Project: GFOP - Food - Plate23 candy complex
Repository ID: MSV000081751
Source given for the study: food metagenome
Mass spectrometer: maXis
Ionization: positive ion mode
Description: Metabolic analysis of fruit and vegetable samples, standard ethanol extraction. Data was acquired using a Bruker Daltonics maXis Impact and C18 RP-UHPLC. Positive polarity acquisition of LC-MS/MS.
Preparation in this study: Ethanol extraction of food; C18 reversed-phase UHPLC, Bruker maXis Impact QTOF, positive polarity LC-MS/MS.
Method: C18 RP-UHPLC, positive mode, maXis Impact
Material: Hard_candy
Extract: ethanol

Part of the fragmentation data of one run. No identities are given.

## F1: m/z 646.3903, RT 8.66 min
<peaks>
646.3905 / 1.000
309.2783 / 0.323
310.2809 / 0.084
265.2543 / 0.014
89.0575 / 0.014
479.2482 / 0.013
</peaks>

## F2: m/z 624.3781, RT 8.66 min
<peaks>
622.0291 / 1.000
624.3776 / 0.775
309.2778 / 0.227
540.0068 / 0.117
310.2823 / 0.068
558.0182 / 0.043
477.9879 / 0.041
</peaks>

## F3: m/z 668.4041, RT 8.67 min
<peaks>
668.4034 / 1.000
309.2782 / 0.651
310.2837 / 0.151
622.0322 / 0.056
207.0226 / 0.050
133.0827 / 0.050
109.0995 / 0.047
349.1809 / 0.038
365.1063 / 0.034
602.3459 / 0.033
624.8988 / 0.032
624.3775 / 0.032
</peaks>

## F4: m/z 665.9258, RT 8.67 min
<peaks>
309.2791 / 1.000
310.2840 / 0.186
133.0834 / 0.158
365.1010 / 0.103
602.3657 / 0.086
349.1807 / 0.066
366.1066 / 0.061
207.0200 / 0.060
99.0496 / 0.059
</peaks>

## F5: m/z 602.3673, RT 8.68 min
<peaks>
602.3637 / 1.000
309.2785 / 0.306
310.2810 / 0.063
133.0856 / 0.015
</peaks>

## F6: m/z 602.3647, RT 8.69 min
<peaks>
602.3644 / 1.000
309.2782 / 0.328
310.2815 / 0.074
133.0849 / 0.015
435.2148 / 0.013
</peaks>

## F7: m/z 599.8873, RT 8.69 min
<peaks>
309.2786 / 1.000
310.2819 / 0.216
133.0851 / 0.056
89.0589 / 0.040
</peaks>

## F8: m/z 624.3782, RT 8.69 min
<peaks>
622.0285 / 1.000
624.3774 / 0.289
309.2774 / 0.117
540.0062 / 0.101
477.9877 / 0.050
</peaks>

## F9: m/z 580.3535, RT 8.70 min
<peaks>
580.3510 / 1.000
309.2783 / 0.316
310.2815 / 0.065
133.0853 / 0.014
</peaks>

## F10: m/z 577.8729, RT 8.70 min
<peaks>
309.2783 / 1.000
310.2819 / 0.208
133.0851 / 0.049
</peaks>

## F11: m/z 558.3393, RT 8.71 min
<peaks>
558.3377 / 1.000
309.2778 / 0.372
310.2818 / 0.089
89.0589 / 0.020
133.0863 / 0.017
311.2847 / 0.015
</peaks>

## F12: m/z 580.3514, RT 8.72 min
<peaks>
580.3514 / 1.000
309.2780 / 0.297
310.2820 / 0.067
133.0839 / 0.014
</peaks>

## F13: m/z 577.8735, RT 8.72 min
<peaks>
309.2781 / 1.000
310.2824 / 0.236
133.0841 / 0.050
</peaks>

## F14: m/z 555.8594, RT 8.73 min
<peaks>
309.2784 / 1.000
310.2815 / 0.200
133.0837 / 0.043
</peaks>

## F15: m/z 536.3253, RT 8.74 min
<peaks>
536.3248 / 1.000
309.2781 / 0.448
310.2820 / 0.109
</peaks>

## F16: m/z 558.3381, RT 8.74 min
<peaks>
558.3377 / 1.000
309.2779 / 0.521
310.2834 / 0.124
133.0843 / 0.044
135.1164 / 0.027
</peaks>

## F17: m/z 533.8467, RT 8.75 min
<peaks>
309.2786 / 1.000
310.2827 / 0.239
133.0848 / 0.052
</peaks>

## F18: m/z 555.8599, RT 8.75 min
<peaks>
309.2776 / 1.000
310.2831 / 0.219
133.0838 / 0.078
</peaks>

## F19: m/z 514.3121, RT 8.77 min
<peaks>
514.3112 / 1.000
309.2779 / 0.546
310.2807 / 0.141
133.0844 / 0.033
97.0985 / 0.031
99.0434 / 0.030
135.1134 / 0.025
</peaks>

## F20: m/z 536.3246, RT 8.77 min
<peaks>
309.2782 / 1.000
536.3243 / 0.692
310.2812 / 0.206
89.0590 / 0.058
133.0846 / 0.042
</peaks>

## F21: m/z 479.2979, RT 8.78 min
<peaks>
479.2984 / 1.000
419.2780 / 0.280
321.2393 / 0.227
309.2780 / 0.172
420.2784 / 0.077
310.2808 / 0.057
322.2440 / 0.045
365.1054 / 0.040
159.0650 / 0.035
203.0527 / 0.028
81.0685 / 0.023
397.3033 / 0.022
121.0981 / 0.021
109.0989 / 0.020
269.1726 / 0.020
95.0832 / 0.019
477.2429 / 0.019
</peaks>

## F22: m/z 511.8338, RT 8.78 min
<peaks>
309.2784 / 1.000
310.2815 / 0.240
135.1125 / 0.055
133.0841 / 0.054
265.2526 / 0.050
89.0577 / 0.049
123.1149 / 0.042
</peaks>

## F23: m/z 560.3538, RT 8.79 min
<peaks>
560.3533 / 1.000
309.2780 / 0.422
310.2809 / 0.099
558.3369 / 0.089
558.8386 / 0.053
133.0839 / 0.028
144.0750 / 0.027
393.2094 / 0.027
</peaks>

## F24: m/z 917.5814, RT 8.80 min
<peaks>
917.5817 / 1.000
309.2793 / 0.049
310.2815 / 0.041
311.2842 / 0.007
914.6366 / 0.006
</peaks>

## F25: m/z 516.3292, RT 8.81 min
<peaks>
516.3268 / 1.000
309.2782 / 0.467
310.2816 / 0.132
514.3148 / 0.065
514.8114 / 0.029
133.0845 / 0.027
89.0583 / 0.025
95.0836 / 0.023
311.2828 / 0.019
</peaks>

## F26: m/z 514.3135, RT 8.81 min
<peaks>
309.2781 / 1.000
310.2821 / 0.228
514.3079 / 0.063
133.0848 / 0.061
89.0577 / 0.053
135.1157 / 0.046
</peaks>

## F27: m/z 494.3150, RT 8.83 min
<peaks>
494.3148 / 1.000
309.2783 / 0.610
310.2823 / 0.143
492.3014 / 0.046
121.0990 / 0.042
280.2657 / 0.042
435.2767 / 0.041
456.3322 / 0.038
159.0648 / 0.036
133.0859 / 0.029
89.0591 / 0.029
135.1155 / 0.028
95.0840 / 0.027
311.2848 / 0.026
265.2500 / 0.026
123.1145 / 0.025
</peaks>

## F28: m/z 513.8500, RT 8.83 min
<peaks>
309.2777 / 1.000
310.2820 / 0.283
133.0838 / 0.083
135.1161 / 0.053
149.1313 / 0.044
311.2837 / 0.042
</peaks>

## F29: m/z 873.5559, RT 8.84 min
<peaks>
873.5558 / 1.000
309.2786 / 0.080
310.2813 / 0.044
133.0855 / 0.009
311.2816 / 0.007
89.0578 / 0.005
365.0994 / 0.005
</peaks>

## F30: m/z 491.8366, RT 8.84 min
<peaks>
309.2795 / 1.000
310.2824 / 0.218
135.1134 / 0.058
435.2795 / 0.055
133.0869 / 0.055
149.1317 / 0.052
159.0638 / 0.050
95.0849 / 0.047
</peaks>

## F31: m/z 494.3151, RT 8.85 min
<peaks>
494.3142 / 1.000
309.2785 / 0.457
310.2820 / 0.129
121.0975 / 0.048
159.0649 / 0.040
280.2650 / 0.035
492.8113 / 0.032
133.0874 / 0.031
492.2982 / 0.031
89.0605 / 0.030
365.1003 / 0.029
456.3260 / 0.027
95.0858 / 0.024
196.0842 / 0.022
265.2564 / 0.019
135.1166 / 0.019
</peaks>

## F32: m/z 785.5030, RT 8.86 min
<peaks>
785.5039 / 1.000
184.0713 / 0.021
310.2817 / 0.016
309.2777 / 0.013
365.1002 / 0.007
</peaks>

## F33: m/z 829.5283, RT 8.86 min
<peaks>
829.5304 / 1.000
309.2783 / 0.223
310.2816 / 0.078
133.0850 / 0.033
177.1120 / 0.018
365.1050 / 0.014
353.3048 / 0.014
311.2895 / 0.011
</peaks>

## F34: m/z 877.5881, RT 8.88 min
<peaks>
877.5875 / 1.000
309.2787 / 0.065
310.2819 / 0.063
311.2853 / 0.013
874.5566 / 0.012
133.0869 / 0.008
873.5615 / 0.007
874.6271 / 0.006
875.5705 / 0.006
177.1095 / 0.005
873.6306 / 0.005
</peaks>

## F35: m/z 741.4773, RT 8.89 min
<peaks>
741.4758 / 1.000
365.1020 / 0.012
309.2803 / 0.011
310.2760 / 0.009
311.2902 / 0.008
599.5050 / 0.007
</peaks>

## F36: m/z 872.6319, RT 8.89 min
<peaks>
309.2784 / 1.000
310.2821 / 0.223
872.6293 / 0.113
133.0846 / 0.103
177.1110 / 0.049
353.3063 / 0.043
</peaks>

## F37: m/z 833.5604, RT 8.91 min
<peaks>
833.5610 / 1.000
309.2781 / 0.071
310.2815 / 0.064
311.2859 / 0.016
830.5353 / 0.014
133.0847 / 0.011
831.5346 / 0.007
829.5332 / 0.006
830.6129 / 0.006
</peaks>

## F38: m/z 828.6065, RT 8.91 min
<peaks>
309.2785 / 1.000
310.2815 / 0.224
133.0846 / 0.089
828.6071 / 0.086
177.1111 / 0.043
</peaks>

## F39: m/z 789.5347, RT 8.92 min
<peaks>
789.5341 / 1.000
310.2826 / 0.045
309.2778 / 0.041
311.2848 / 0.018
184.0720 / 0.015
786.5062 / 0.009
</peaks>

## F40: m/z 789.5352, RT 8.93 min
<peaks>
789.5349 / 1.000
310.2810 / 0.049
309.2785 / 0.049
786.5062 / 0.021
184.0721 / 0.018
311.2852 / 0.012
785.5005 / 0.007
787.5056 / 0.007
365.1048 / 0.006
133.0833 / 0.005
</peaks>
